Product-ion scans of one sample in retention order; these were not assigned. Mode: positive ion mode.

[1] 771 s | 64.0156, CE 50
* 44.1978/999
* 44.9295/975

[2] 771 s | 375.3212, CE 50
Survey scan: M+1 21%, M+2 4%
* 90.7621/999
* 125.4967/875

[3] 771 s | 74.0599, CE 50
* 46.0651/999
* 74.0603/72

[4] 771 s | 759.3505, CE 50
* 110.0712/999
* 86.0966/403
* 129.1019/359
* 120.0811/337
* 84.0807/310
* 543.3537/295

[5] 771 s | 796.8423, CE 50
* 539.7821/999

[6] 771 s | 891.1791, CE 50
* 654.3570/999
* 447.1042/733

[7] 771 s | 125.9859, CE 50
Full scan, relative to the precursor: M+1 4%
* 108.0443/999
* 84.9596/746
* 65.9887/380

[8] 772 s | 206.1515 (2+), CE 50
* 206.1522/999
* 58.0652/344
* 115.0439/267
* 228.4400/237
* 50.9994/225
* 61.2712/221
* 309.9391/220
* 69.3030/208
* 83.5857/206

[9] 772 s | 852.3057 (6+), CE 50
* 3699.7205/999
* 1078.9781/877
* 1824.1475/841
* 773.8992/807

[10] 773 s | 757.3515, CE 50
* 575.6805/999
* 494.3851/899
* 418.8475/745

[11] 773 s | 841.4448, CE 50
* 654.3474/999
* 693.3961/870

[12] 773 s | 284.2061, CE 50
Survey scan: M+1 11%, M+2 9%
* 117.4282/999
* 58.9503/883

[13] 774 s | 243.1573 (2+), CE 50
* 301.6079/999
* 255.7652/968
* 52.5437/921
* 262.7783/858

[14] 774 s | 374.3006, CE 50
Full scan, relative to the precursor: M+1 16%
* 154.2243/999
* 176.0723/902
* 111.1729/862
* 200.0240/860
* 126.7242/826
* 108.8923/799

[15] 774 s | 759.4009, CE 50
* 110.0713/999
* 84.0805/586
* 86.0964/445
* 120.0815/434
* 731.7647/317
* 625.4268/309

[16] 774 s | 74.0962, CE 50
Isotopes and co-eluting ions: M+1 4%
* 74.0964/999
* 46.0651/110

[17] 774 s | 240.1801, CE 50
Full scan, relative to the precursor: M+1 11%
* 160.2391/999
* 86.4695/824
* 186.8765/805

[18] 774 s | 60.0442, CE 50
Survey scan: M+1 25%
* 60.0443/999
* 43.0178/375
* 42.0337/27

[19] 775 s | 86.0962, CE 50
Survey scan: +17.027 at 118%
* 86.0965/999
* 86.0603/400

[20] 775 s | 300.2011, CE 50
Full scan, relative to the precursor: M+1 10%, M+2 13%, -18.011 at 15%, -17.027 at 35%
* 75.0182/999
* 158.8355/896
* 92.9380/811
* 91.0872/762

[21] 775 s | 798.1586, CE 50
* 110.0712/999
* 84.0807/600
* 376.3625/472
* 629.4922/437
* 120.0811/381
* 186.0353/364

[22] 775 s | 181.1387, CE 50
* 74.0788/999
* 61.0591/368
* 121.0875/220
* 181.1401/184
* 113.9266/159

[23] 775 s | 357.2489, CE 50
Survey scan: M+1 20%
* 357.2508/999
* 84.0809/933
* 70.0653/865
* 225.2771/599

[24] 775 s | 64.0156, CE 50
* 41.2328/999
* 42.0340/964
* 51.9742/959
* 58.6523/958
* 41.3708/945
* 47.2371/936
* 55.5658/928
* 60.6123/919
* 51.9110/918
* 47.3847/914
* 51.3788/906
* 61.7344/876
* 45.7732/867
* 58.6686/864
* 56.7883/858
* 60.2648/842
* 40.0583/808

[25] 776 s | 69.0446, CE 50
* 69.0447/999
* 49.3121/108
* 47.6373/98

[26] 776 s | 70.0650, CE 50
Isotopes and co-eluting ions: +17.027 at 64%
* 70.0650/999

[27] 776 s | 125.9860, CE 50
* 108.0446/999
* 84.9591/651
* 90.9430/336

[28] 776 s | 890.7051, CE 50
* 767.4381/999
* 864.5105/518
* 652.3135/512

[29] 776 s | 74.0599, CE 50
* 46.0650/999
* 74.0600/66

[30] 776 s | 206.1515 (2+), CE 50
* 206.1520/999
* 260.5500/291
* 62.1960/269
* 70.6619/242
* 50.6955/238
* 88.6655/231
* 230.5982/229
* 56.1155/227
* 56.7417/207

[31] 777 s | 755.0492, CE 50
* 171.9333/999
* 430.2465/977
* 423.8069/923
* 261.7534/825

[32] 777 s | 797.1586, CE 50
* 772.4336/999
* 623.5325/790
* 611.3212/705
* 603.7020/698

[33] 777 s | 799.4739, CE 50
* 2774.6990/999
* 3799.4155/964

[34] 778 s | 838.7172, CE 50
* 90.1545/999
* 619.4803/949
* 95.1370/946
* 100.2333/862
* 197.8380/846
* 106.3794/826
* 108.4001/802

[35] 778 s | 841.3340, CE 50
* 778.4308/999
* 628.1888/994
* 442.8590/809

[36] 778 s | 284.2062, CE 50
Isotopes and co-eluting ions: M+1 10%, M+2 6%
* 228.4259/999
* 208.3256/682

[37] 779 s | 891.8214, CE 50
* 110.0713/999
* 129.1020/285
* 112.9986/223
* 706.6674/220

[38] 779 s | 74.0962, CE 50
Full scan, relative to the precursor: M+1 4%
* 74.0963/999
* 46.0650/103

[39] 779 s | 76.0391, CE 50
* 76.0393/999
* 56.7227/570
* 44.9556/504

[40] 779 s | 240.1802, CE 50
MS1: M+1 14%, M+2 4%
* 70.2926/999
* 80.4929/907
* 94.4608/847
* 76.2551/844
* 130.2797/809
* 119.5191/786

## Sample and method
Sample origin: Homo sapiens (uninfected)
MS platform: Thermo Orbitrap Exploris 240
Run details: health: uninfected; time: 12 h; treatment: vehicle (DMSO); material: red blood cells; chromatography: HILIC; Atlantis Premier BEH Z-HILIC (100 x 2.1mm, 1.7um)
Project: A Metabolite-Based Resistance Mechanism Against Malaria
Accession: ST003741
